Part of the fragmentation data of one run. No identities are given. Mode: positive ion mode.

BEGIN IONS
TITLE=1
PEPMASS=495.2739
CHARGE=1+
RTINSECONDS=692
495.2720 100
303.3373 8
477.2632 7
451.2426 5
55.0289 5
407.2547 3
451.2781 3
145.1013 3
224.7463 3
382.3592 3
END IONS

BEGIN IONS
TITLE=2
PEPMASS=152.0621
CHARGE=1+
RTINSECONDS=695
152.0623 100
124.0759 8
50.0369 4
74.0941 3
58.0179 3
END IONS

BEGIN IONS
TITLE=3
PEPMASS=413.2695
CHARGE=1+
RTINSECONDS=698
413.2692 100
349.2712 33
237.1463 4
219.8531 4
265.1777 3
395.2219 3
251.1619 2
303.3487 2
303.3286 2
331.2611 2
END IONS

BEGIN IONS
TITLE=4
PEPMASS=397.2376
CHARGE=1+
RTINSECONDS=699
379.3140 100
397.2364 78
115.0870 11
379.2277 7
379.1895 5
333.2397 4
351.1949 3
351.2318 3
337.2157 3
379.1540 2
END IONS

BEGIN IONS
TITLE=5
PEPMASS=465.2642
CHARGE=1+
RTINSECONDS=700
465.2619 100
447.2519 7
447.2156 6
224.7381 5
303.3358 5
419.2585 4
421.2370 4
419.2220 3
175.1120 3
447.2863 3
END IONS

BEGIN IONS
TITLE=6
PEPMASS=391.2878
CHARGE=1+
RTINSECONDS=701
303.3368 100
222.7888 79
363.2319 79
373.1796 78
345.1855 74
373.1434 61
69.0706 60
81.0705 59
373.2150 58
95.0861 57
END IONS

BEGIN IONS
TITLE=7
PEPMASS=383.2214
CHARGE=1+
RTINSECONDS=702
383.2202 100
365.2104 4
337.2162 4
365.1742 4
303.3374 4
323.2007 3
121.1016 3
323.1649 3
309.1482 3
355.2267 3
END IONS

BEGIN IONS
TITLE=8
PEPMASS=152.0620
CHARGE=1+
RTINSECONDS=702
152.0622 100
124.0758 7
110.0602 5
93.0707 5
69.9436 5
110.9389 4
79.9817 4
84.0413 4
104.0773 4
64.9718 4
END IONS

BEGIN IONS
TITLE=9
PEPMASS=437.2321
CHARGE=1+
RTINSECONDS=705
437.2308 100
303.3452 6
419.2581 5
419.2215 5
220.0377 5
391.2269 4
377.2126 3
220.0491 3
107.0861 3
281.1545 3
END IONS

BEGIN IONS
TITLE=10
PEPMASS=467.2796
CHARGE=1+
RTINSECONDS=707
467.2776 100
303.3333 9
449.2690 9
449.2314 8
95.0861 6
224.7400 6
109.1019 6
217.8939 4
51.9187 4
295.1337 4
END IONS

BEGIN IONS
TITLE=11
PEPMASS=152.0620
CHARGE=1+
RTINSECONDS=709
152.0622 100
124.0759 6
135.1176 5
134.9868 4
END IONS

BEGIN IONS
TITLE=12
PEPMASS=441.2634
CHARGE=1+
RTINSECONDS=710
441.2619 100
423.2525 11
395.2574 9
423.2867 8
303.3458 6
145.1011 5
95.0860 5
159.1166 5
123.1170 5
215.1433 4
END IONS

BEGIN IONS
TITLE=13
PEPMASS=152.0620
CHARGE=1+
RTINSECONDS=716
152.0622 100
124.0760 11
57.0609 5
86.0738 5
END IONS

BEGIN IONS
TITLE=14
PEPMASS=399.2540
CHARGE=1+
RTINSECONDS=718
399.2532 100
335.2559 39
381.3177 6
223.1307 5
303.3464 3
251.1612 2
237.1465 2
381.2419 2
265.1773 2
381.2058 2
END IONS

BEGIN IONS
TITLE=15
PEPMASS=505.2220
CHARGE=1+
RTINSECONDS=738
105.0704 100
303.3367 14
505.2191 12
222.0795 8
222.0897 7
119.0494 6
371.3373 5
96.0544 4
146.0885 4
END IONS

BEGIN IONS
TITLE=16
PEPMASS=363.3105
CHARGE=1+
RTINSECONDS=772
303.3302 100
345.2222 55
321.1843 38
303.1750 37
173.1331 34
345.1498 34
98.0117 30
83.0863 29
60.9079 28
269.7810 27
END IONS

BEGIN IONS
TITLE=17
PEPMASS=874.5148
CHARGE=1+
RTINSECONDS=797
277.2165 100
379.2480 22
165.1277 14
471.2596 12
139.1119 9
295.2265 8
673.4662 7
303.3393 7
425.2544 7
93.0703 6
END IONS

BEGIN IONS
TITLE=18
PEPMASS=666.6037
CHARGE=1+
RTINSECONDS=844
171.0141 100
391.3061 24
155.0192 20
643.5877 18
194.0302 17
178.0353 7
303.3436 7
153.0036 5
414.3221 5
407.3007 4
END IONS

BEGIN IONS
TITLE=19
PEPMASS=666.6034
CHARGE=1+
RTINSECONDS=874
171.0140 100
194.0302 24
155.0191 22
391.3058 19
643.5865 17
303.3450 7
178.0352 7
153.0038 4
414.3219 3
407.3015 3
END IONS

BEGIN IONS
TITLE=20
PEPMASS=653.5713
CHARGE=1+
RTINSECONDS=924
653.5717 100
185.0297 53
171.0142 20
169.0347 12
303.3352 8
155.0191 6
167.0195 3
170.2008 3
250.0807 3
182.8663 3
END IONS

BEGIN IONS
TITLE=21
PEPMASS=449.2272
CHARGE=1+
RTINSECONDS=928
393.1646 100
281.0395 79
337.1021 68
303.3310 10
57.0706 7
449.2273 7
205.0086 2
303.3519 2
233.0371 1
308.8064 1
END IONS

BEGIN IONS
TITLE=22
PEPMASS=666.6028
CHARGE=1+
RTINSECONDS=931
171.0139 100
391.3059 26
643.5868 25
194.0300 19
155.0189 18
178.0352 5
153.0036 4
407.3008 4
414.3221 4
212.0404 3
END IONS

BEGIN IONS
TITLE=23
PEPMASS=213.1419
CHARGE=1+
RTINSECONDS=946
213.1417 100
145.0430 15
195.1314 13
129.0481 9
197.1106 7
179.1001 3
131.0273 2
147.0220 1
148.9437 1
195.0947 1
END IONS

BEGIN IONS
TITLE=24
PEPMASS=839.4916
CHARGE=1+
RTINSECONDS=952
839.4922 100
583.2523 85
329.0278 24
226.9516 21
270.9858 20
301.2117 11
158.9642 7
362.9264 6
288.9967 5
227.9549 4
END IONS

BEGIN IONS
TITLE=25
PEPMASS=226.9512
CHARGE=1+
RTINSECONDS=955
90.9773 100
158.9642 17
204.0274 4
END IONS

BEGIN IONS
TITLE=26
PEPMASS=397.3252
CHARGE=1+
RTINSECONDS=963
379.3139 100
397.3245 56
303.3392 12
219.1745 11
381.3591 3
139.9379 2
50.9786 2
END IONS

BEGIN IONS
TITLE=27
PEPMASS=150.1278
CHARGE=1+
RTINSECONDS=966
150.1280 100
140.9514 15
144.9827 13
126.9722 8
67.9356 7
146.9745 4
118.9434 2
141.9592 2
128.9514 2
142.9671 2
END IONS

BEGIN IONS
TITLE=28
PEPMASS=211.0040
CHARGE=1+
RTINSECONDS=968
146.9614 100
169.9783 50
203.9043 48
183.0812 42
196.0885 32
155.0858 30
183.1176 26
113.9642 26
193.1020 25
128.9510 21
END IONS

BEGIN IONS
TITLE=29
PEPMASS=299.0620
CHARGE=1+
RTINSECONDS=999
299.0618 100
283.0305 11
281.0527 6
222.0089 5
239.1082 4
86.0465 3
63.0843 3
150.8413 3
211.1462 3
107.9640 3
END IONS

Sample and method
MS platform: Orbitrap QExactive HF
Preparation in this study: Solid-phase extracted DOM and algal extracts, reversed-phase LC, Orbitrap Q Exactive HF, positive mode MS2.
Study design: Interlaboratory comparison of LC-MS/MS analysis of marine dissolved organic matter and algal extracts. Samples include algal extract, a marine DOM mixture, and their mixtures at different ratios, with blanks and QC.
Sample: material: Suwannee River NOM reference standard; run type: standard
Data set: DOM Interlab-LCMS 2021 - lab15
Tags: DOM, Interlab Study
Accession: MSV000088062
